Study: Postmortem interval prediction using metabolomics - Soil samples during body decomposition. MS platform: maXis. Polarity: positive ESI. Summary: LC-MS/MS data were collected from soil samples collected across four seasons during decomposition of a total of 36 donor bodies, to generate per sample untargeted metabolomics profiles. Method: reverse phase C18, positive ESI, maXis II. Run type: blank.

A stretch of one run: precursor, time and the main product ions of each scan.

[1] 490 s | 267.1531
strong (>30%): 267.149
medium (5-30%): 265.138 207.212 111.117 95.085

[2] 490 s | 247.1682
strong (>30%): 124.083
medium (5-30%): 229.140 228.161 190.037

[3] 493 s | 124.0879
strong (>30%): 124.085
medium (5-30%): 105.960

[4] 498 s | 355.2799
strong (>30%): 355.280
medium (5-30%): 353.303 331.300 313.884 311.275 309.213 304.273 227.938 216.924 211.116 95.017
weak (<5%): 353.096 324.341

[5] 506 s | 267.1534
strong (>30%): 251.150 249.121 230.166 205.196 107.080

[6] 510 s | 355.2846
strong (>30%): 355.287
medium (5-30%): 190.866

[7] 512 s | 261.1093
strong (>30%): 261.110
weak (<5%): 258.975

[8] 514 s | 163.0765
strong (>30%): 105.037
medium (5-30%): 116.966

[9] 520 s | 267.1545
strong (>30%): 267.164 267.139
medium (5-30%): 267.260 266.135

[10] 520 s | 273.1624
strong (>30%): 271.196 271.082

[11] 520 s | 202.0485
strong (>30%): 202.051
medium (5-30%): 87.028

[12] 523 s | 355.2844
strong (>30%): 353.288 353.261 353.109 240.887 227.125 222.068 217.088
